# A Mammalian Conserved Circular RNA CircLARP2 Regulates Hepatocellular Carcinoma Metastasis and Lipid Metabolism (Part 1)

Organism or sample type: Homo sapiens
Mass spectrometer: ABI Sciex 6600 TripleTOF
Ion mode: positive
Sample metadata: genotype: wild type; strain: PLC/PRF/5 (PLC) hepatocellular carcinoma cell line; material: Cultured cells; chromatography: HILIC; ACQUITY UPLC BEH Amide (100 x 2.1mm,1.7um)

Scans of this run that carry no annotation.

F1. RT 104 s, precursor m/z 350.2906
107.0729 : 20; 146.1259 : 20; 151.0988 : 20; 200.2026 : 20; 235.1026 : 20; 244.2326 : 100;
288.2337 : 60; 288.2552 : 40; 330.3426 : 20; 350.2856 : 100

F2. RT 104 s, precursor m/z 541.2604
177.1138 : 19; 256.2556 : 19; 298.0836 : 19; 312.3262 : 19; 328.2083 : 39; 523.5016 : 19;
541.2625 : 100

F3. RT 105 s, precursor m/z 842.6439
184.0703 : 100; 185.0669 : 20; 757.5627 : 40; 782.5576 : 40; 783.4935 : 40; 783.5289 : 60;
783.5800 : 20; 784.5873 : 20; 792.5821 : 80; 792.6454 : 60; 799.5125 : 20

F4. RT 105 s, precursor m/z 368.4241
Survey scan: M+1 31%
70.0669 : 5; 101.0572 : 5; 114.0297 : 5; 114.0387 : 5; 160.0402 : 13; 161.0390 : 8;
200.0357 : 5; 203.0260 : 8; 217.0642 : 10; 217.0787 : 10; 218.0695 : 10; 221.0449 : 5;
235.0575 : 8; 368.4251 : 100

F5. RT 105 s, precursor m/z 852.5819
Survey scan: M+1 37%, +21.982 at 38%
184.0781 : 50; 478.3192 : 50; 754.5377 : 50; 767.5825 : 50; 793.5046 : 100; 793.5442 : 50

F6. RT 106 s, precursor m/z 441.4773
212.2303 : 50; 230.2435 : 50; 256.2490 : 50; 256.2759 : 100

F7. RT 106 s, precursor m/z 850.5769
184.0704 : 43; 184.0819 : 43; 791.4871 : 29; 791.5226 : 29; 832.5845 : 14; 850.5741 : 100

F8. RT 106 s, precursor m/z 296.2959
87.0453 : 50; 88.0709 : 50; 101.0572 : 50; 136.0641 : 100; 246.2418 : 50

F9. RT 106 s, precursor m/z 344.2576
45.0332 : 75; 70.0693 : 8; 76.0226 : 8; 83.0848 : 4; 87.0217 : 4; 87.0387 : 4;
89.0574 : 100; 133.0859 : 30; 177.1064 : 11; 215.0194 : 4; 240.2674 : 8; 241.2355 : 11;
283.2693 : 8; 327.0766 : 11

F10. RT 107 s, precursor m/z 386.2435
85.0211 : 50; 85.0302 : 100; 89.0548 : 50; 119.0890 : 50

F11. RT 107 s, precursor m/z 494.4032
184.0647 : 50; 322.3390 : 100; 344.3073 : 50

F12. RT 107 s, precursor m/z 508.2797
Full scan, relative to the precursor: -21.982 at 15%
44.0466 : 50; 104.1043 : 100; 184.0800 : 50; 367.2608 : 50; 367.2770 : 50; 367.2985 : 100

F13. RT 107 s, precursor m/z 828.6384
184.0704 : 33; 769.4484 : 100; 769.4835 : 67; 769.5420 : 67; 828.6399 : 99

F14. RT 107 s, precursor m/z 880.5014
184.0628 : 100; 184.0819 : 100; 880.5127 : 100

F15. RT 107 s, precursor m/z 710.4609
103.0703 : 100; 133.0778 : 100; 184.0628 : 100; 256.2579 : 100; 263.1443 : 100; 361.2667 : 100;
710.4523 : 100

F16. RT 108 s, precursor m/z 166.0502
83.0617 : 50; 103.0516 : 100; 109.0346 : 50; 110.0686 : 100; 120.0831 : 50; 123.0797 : 50;
124.0920 : 100; 148.0345 : 50

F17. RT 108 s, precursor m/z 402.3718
60.0763 : 25; 170.0785 : 25; 244.2281 : 25; 310.2979 : 25; 402.3674 : 100

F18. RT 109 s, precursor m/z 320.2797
88.0735 : 20; 89.0600 : 20; 116.0477 : 20; 228.2392 : 100; 258.2615 : 20; 272.2879 : 20;
302.1392 : 20

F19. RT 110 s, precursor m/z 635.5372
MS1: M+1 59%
117.0885 : 100; 133.0826 : 100; 133.0939 : 100; 135.1167 : 100; 184.0703 : 100; 282.2744 : 100

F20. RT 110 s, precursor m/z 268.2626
59.0526 : 50; 69.0706 : 50; 89.0560 : 50; 95.0824 : 50; 122.0731 : 100; 122.0825 : 50;
123.0735 : 50; 240.1606 : 50

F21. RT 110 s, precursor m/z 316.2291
116.0644 : 33; 157.0693 : 33; 256.1026 : 100; 256.1161 : 33; 312.3411 : 33; 312.3759 : 67

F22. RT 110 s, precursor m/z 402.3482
87.0282 : 100; 310.3080 : 100; 402.3535 : 100

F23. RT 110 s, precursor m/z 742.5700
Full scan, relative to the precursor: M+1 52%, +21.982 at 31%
104.1071 : 7; 184.0684 : 96; 313.2780 : 4; 506.3405 : 4; 559.4326 : 4; 601.4742 : 4;
601.5156 : 23; 609.5031 : 4; 683.3838 : 4; 683.4279 : 4; 683.4462 : 7; 742.5690 : 100

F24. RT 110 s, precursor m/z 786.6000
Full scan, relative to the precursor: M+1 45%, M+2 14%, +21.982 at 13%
184.0723 : 54; 786.5921 : 100

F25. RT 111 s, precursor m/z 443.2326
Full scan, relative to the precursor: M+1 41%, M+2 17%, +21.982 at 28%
312.3609 : 100; 415.1948 : 50

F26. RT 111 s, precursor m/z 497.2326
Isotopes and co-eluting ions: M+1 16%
497.2027 : 34; 497.2278 : 100

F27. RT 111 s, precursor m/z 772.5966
86.0973 : 3; 184.0741 : 89; 770.2083 : 2; 772.5969 : 100

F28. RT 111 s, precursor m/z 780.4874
86.0973 : 5; 146.9799 : 2; 184.0722 : 100; 185.0745 : 2; 186.0603 : 2; 597.4728 : 10;
597.5175 : 5; 639.5295 : 7; 721.4838 : 40; 772.5344 : 5; 772.5617 : 10; 772.6008 : 7;
772.6359 : 5; 778.1218 : 5

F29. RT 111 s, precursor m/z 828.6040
184.0703 : 100; 645.4600 : 25; 645.4993 : 50; 754.5411 : 25; 769.4090 : 50; 769.4363 : 75;
769.5298 : 50; 770.5008 : 25; 770.5710 : 25; 780.5619 : 75; 780.5815 : 25; 780.6247 : 50;
825.9435 : 25; 825.9880 : 50

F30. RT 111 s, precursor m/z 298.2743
61.0101 : 6; 75.0261 : 3; 97.0284 : 2; 136.0624 : 100

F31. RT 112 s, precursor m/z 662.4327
136.0559 : 23; 136.0624 : 23; 184.0722 : 100; 217.0682 : 12; 310.3055 : 12; 335.0922 : 12;
521.4427 : 23; 662.4280 : 58

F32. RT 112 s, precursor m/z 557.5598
45.0285 : 20; 89.0534 : 20; 89.0614 : 40; 122.0686 : 20; 177.1158 : 20; 178.1233 : 40;
256.2647 : 100; 284.2777 : 40; 284.2967 : 60; 312.2941 : 20; 312.3189 : 100; 312.3412 : 40;
327.2063 : 20; 371.2112 : 20

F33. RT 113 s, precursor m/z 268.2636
55.0538 : 50; 69.0707 : 50; 82.0480 : 100; 95.0879 : 50; 122.0701 : 50; 123.0689 : 50;
124.0874 : 50; 210.1453 : 50; 225.0723 : 50

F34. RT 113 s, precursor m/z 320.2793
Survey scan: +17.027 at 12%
88.0748 : 20; 102.0939 : 40; 156.0145 : 20; 228.2330 : 100; 272.2927 : 20; 284.3394 : 80;
320.2811 : 100

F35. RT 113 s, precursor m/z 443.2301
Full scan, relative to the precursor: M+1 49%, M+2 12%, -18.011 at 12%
183.1508 : 6; 188.0670 : 3; 211.1467 : 3; 320.2861 : 3; 415.1779 : 9; 415.2094 : 9;
443.2327 : 100

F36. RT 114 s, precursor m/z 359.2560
59.9871 : 100; 71.0513 : 100; 116.0508 : 100; 122.0700 : 100; 122.0794 : 100; 124.0779 : 100

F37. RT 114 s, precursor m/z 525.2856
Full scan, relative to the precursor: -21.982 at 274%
184.0608 : 100; 184.0761 : 50; 523.6559 : 50

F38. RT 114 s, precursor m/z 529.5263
122.0762 : 13; 228.2392 : 26; 256.2623 : 100; 284.2989 : 78; 312.2939 : 13

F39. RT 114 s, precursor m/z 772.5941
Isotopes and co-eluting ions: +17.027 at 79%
184.0742 : 86; 185.0726 : 3; 772.5891 : 100

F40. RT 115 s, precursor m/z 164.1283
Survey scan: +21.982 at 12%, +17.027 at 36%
45.0323 : 100; 59.9914 : 50; 84.0779 : 50; 88.0208 : 50; 116.0523 : 50; 118.0591 : 50

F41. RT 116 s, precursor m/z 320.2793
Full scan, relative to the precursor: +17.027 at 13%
57.0696 : 18; 88.0735 : 54; 102.0811 : 18; 228.2308 : 100; 257.2689 : 18; 272.2810 : 18;
302.2492 : 18; 320.2759 : 72

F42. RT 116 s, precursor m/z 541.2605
89.0574 : 3; 133.0826 : 7; 178.1083 : 3; 328.1982 : 3; 541.2527 : 100

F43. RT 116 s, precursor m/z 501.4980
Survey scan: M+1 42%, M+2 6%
228.2329 : 6; 242.2493 : 2; 256.2669 : 100; 284.2801 : 6; 284.3037 : 4; 457.4867 : 2;
501.5049 : 4

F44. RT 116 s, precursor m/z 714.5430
69.0660 : 5; 133.0859 : 5; 184.0704 : 100; 325.2696 : 9; 325.2848 : 5; 339.2776 : 5;
376.2613 : 5; 390.2745 : 9; 573.4894 : 28; 573.5298 : 9; 655.3657 : 13; 655.4197 : 9;
655.4700 : 9; 714.5332 : 63

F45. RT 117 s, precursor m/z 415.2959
41.0372 : 4; 45.0313 : 30; 57.0325 : 4; 89.0574 : 100; 91.0536 : 8; 112.0397 : 8;
119.0844 : 57; 133.0875 : 43; 177.1139 : 8; 254.2710 : 8; 254.2956 : 8; 312.2791 : 31;
387.1660 : 8; 398.2741 : 8

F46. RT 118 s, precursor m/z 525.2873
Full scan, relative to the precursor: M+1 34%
89.0626 : 3; 184.0760 : 9; 184.0836 : 6; 185.0725 : 6; 525.2938 : 100

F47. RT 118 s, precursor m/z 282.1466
55.0496 : 50; 55.0548 : 50; 56.0508 : 50; 57.0664 : 50; 60.0415 : 50; 67.0489 : 100;
67.0535 : 50; 69.0636 : 50; 70.0692 : 100; 71.0477 : 50; 79.0502 : 50; 83.0809 : 100;
95.0823 : 100; 136.0591 : 100

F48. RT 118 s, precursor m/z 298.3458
61.0112 : 7; 75.0260 : 2; 97.0269 : 2; 119.0321 : 4; 136.0640 : 100

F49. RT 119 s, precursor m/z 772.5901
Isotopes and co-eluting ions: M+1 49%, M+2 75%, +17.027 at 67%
184.0723 : 91; 758.5883 : 3; 772.5933 : 100

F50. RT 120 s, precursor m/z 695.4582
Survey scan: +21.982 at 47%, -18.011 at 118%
184.0666 : 50; 184.0761 : 50; 185.0765 : 50; 571.4486 : 100; 571.4855 : 100; 636.4454 : 50

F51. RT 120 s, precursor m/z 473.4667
59.0580 : 5; 87.0400 : 3; 88.0762 : 3; 89.0680 : 5; 102.0883 : 5; 200.1987 : 9;
200.2166 : 3; 209.0224 : 3; 221.0868 : 3; 228.2351 : 99; 256.2625 : 100; 284.2825 : 5;
284.2896 : 5; 361.1946 : 3

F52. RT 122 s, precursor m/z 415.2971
45.0313 : 15; 85.1027 : 15; 86.0269 : 15; 89.0626 : 44; 97.1045 : 15; 112.0351 : 29;
116.0144 : 15; 119.0812 : 44; 121.0954 : 15; 130.0459 : 29; 133.0858 : 44; 162.0247 : 15;
312.2540 : 29; 312.2789 : 100

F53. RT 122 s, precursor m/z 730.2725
184.0760 : 100; 589.5133 : 2

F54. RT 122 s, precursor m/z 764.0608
60.0752 : 3; 86.0960 : 7; 87.0963 : 3; 98.9814 : 3; 104.1071 : 3; 184.0722 : 100;
185.0783 : 45; 186.0775 : 26; 187.0737 : 10; 622.4943 : 7; 623.4833 : 35; 730.5138 : 10;
730.5632 : 14; 764.0547 : 7

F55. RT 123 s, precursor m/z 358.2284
57.0697 : 20; 89.0534 : 20; 102.0670 : 20; 160.1095 : 20; 252.0598 : 20; 269.0514 : 20;
285.2334 : 20; 285.2476 : 20; 296.3250 : 20; 325.9772 : 20; 341.0920 : 40; 341.1102 : 20;
358.2256 : 100

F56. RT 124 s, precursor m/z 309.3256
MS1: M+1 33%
114.1243 : 4; 114.1288 : 7; 309.3262 : 100

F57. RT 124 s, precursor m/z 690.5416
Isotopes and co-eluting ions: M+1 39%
86.0974 : 3; 184.0705 : 100; 185.0766 : 5; 549.4833 : 16; 690.5515 : 56

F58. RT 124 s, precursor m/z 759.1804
184.0724 : 100; 185.0785 : 10

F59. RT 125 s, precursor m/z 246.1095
55.0517 : 33; 57.0728 : 67; 58.9943 : 67; 58.9986 : 67; 72.0737 : 33; 79.0566 : 33;
81.0405 : 33; 81.0721 : 100; 86.9889 : 33; 87.0282 : 33; 88.0749 : 67; 116.0463 : 67;
142.1631 : 67; 175.0981 : 100

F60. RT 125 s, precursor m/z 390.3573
86.0596 : 25; 99.0431 : 25; 161.1282 : 25; 292.2967 : 100; 292.3183 : 25; 298.3070 : 75;
298.3167 : 25; 312.1377 : 50; 312.1551 : 25; 328.3181 : 25; 328.3282 : 25

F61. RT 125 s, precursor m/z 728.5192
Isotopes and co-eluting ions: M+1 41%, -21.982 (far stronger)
86.0935 : 2; 184.0705 : 29; 339.2752 : 10; 339.2907 : 5; 339.3140 : 5; 390.2746 : 10;
545.4622 : 7; 545.4753 : 5; 587.4924 : 5; 587.5299 : 7; 669.4381 : 33; 669.4818 : 12;
669.5108 : 7; 728.5258 : 100

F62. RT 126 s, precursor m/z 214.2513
43.0507 : 50; 57.0676 : 100; 69.0742 : 50; 71.0455 : 50; 71.0846 : 50; 81.0456 : 50;
84.0857 : 50; 95.0852 : 50; 100.0484 : 50; 106.0678 : 50; 107.0440 : 50; 109.0979 : 50;
134.0604 : 100; 196.0748 : 100

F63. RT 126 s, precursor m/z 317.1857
214.1591 : 100

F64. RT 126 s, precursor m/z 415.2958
89.0601 : 67; 119.0814 : 100; 133.0892 : 67; 254.2757 : 33; 295.2304 : 33; 312.2471 : 33;
312.2645 : 100; 312.2943 : 67; 326.9778 : 33; 398.2660 : 67; 415.2984 : 33

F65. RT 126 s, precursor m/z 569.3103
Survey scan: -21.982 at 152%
184.0801 : 46; 569.3079 : 100

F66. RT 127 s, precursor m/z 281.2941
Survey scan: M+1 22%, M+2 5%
55.0497 : 33; 59.0603 : 33; 88.0236 : 100; 97.0715 : 33; 116.0571 : 67; 150.0266 : 33;
151.0335 : 67; 153.1338 : 33; 209.0634 : 33

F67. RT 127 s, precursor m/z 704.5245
86.0962 : 3; 184.0708 : 100; 185.0769 : 5; 704.5220 : 35

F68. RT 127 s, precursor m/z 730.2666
184.0727 : 100; 589.5218 : 6; 704.5294 : 3; 704.5555 : 2

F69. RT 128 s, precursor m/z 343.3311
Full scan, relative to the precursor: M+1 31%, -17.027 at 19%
114.1245 : 50; 114.1350 : 17; 240.2134 : 17; 240.2287 : 33; 240.2526 : 17; 282.2750 : 100;
282.3033 : 17; 284.0935 : 17; 326.2899 : 17; 326.3102 : 33

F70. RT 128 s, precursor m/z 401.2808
60.0765 : 25; 85.0303 : 100; 86.0284 : 25; 89.0629 : 75; 112.0369 : 25; 133.0862 : 25;
240.2657 : 25; 298.2347 : 25; 298.2663 : 50; 298.2954 : 25; 314.0802 : 25

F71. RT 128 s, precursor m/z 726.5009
86.0923 : 11; 86.1027 : 6; 146.9802 : 11; 362.2670 : 6; 363.3001 : 11; 543.4072 : 11;
543.4564 : 22; 585.5434 : 11; 666.4720 : 11; 667.4047 : 16; 667.4229 : 27; 667.4846 : 45;
667.5100 : 22; 726.4916 : 100

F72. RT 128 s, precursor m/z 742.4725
86.0923 : 6; 184.0727 : 100; 559.4240 : 6; 559.4539 : 6; 559.4771 : 12; 587.4968 : 6;
601.5101 : 71; 601.5377 : 55; 669.4211 : 6; 683.3927 : 12; 683.4625 : 31; 683.5029 : 17;
728.5308 : 18; 728.5536 : 12

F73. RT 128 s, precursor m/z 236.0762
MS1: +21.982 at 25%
59.0517 : 7; 95.0402 : 7; 107.0253 : 7; 114.1215 : 7; 115.1310 : 20; 120.0404 : 13;
124.0486 : 7; 137.0399 : 7; 148.0265 : 7; 149.0369 : 7; 149.0507 : 7; 165.0677 : 100;
218.1427 : 7

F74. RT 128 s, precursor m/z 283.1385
45.0333 : 20; 89.0563 : 20; 134.0639 : 20; 150.0715 : 20; 151.0940 : 100

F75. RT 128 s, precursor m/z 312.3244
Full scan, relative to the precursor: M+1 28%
55.0560 : 67; 57.0709 : 33; 62.0619 : 100; 69.0685 : 67; 74.0569 : 33; 97.1048 : 33;
111.1152 : 33; 294.3044 : 67; 294.3117 : 33

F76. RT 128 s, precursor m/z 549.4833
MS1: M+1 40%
71.0800 : 100; 83.0914 : 100; 109.1010 : 100; 237.2153 : 100

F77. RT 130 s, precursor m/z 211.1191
55.0528 : 20; 81.0469 : 100; 107.0557 : 20; 122.0656 : 40; 123.0675 : 20; 139.0987 : 60;
165.1054 : 20; 165.1163 : 20; 169.0652 : 40

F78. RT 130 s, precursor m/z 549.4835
81.0684 : 50; 83.0862 : 50; 133.0845 : 50; 137.1319 : 50; 211.2083 : 50; 239.2277 : 100

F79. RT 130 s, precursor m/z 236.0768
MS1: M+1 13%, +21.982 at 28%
95.0428 : 8; 103.0476 : 8; 114.1244 : 8; 116.1312 : 8; 120.0341 : 8; 121.0431 : 8;
124.0469 : 16; 136.0611 : 8; 149.0453 : 24; 164.0598 : 8; 165.0675 : 100; 166.0747 : 16;
191.0564 : 8

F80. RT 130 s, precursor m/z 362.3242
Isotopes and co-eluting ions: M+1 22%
88.0736 : 100; 166.1036 : 50; 238.2463 : 50; 256.2470 : 50; 264.2674 : 50; 270.2817 : 100;
314.2867 : 50

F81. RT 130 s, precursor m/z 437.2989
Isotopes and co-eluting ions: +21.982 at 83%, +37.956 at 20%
81.0684 : 100; 111.1151 : 100; 112.9878 : 100

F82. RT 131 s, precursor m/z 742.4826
86.0909 : 6; 104.1030 : 3; 162.9566 : 9; 184.0745 : 100; 314.2668 : 3; 476.3120 : 3;
559.4602 : 6; 601.5236 : 63; 682.4706 : 6; 683.3593 : 6; 683.3813 : 9; 683.4585 : 26;
708.5556 : 6; 725.4349 : 6

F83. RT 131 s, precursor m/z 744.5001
184.0745 : 100; 603.5483 : 25; 685.3848 : 2; 685.4106 : 4

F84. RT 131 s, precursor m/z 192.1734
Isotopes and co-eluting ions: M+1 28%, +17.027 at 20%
43.0508 : 33; 80.0519 : 100; 105.0472 : 33; 119.0662 : 33; 121.0864 : 67; 128.0477 : 33;
134.0590 : 33; 150.0972 : 67; 150.1058 : 33

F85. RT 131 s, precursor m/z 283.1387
151.0767 : 30; 151.1026 : 100

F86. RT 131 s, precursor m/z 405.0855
405.3252 : 100

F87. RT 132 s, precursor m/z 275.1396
70.0635 : 50; 88.0710 : 50; 114.1245 : 50; 213.2370 : 50; 257.2852 : 100

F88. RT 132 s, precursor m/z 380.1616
45.0305 : 100; 89.0549 : 100; 91.0512 : 100; 116.0450 : 100; 160.0369 : 100; 248.0936 : 100

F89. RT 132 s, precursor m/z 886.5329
184.0727 : 20; 678.5120 : 60; 678.5377 : 40; 801.5779 : 20; 828.5403 : 20; 886.5333 : 100

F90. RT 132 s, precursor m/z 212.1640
45.0361 : 13; 65.0369 : 13; 77.0357 : 13; 92.0501 : 13; 94.0631 : 27; 94.0726 : 27;
95.0209 : 40; 109.0539 : 13; 110.0305 : 13; 112.0473 : 13; 119.0615 : 100; 125.0678 : 40;
137.0463 : 53; 180.0529 : 27

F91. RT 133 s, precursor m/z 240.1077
57.0718 : 20; 92.0447 : 20; 98.9579 : 40; 98.9733 : 100; 107.0789 : 20; 116.9458 : 40;
126.9750 : 20; 147.0824 : 20; 157.9637 : 20; 158.0114 : 20
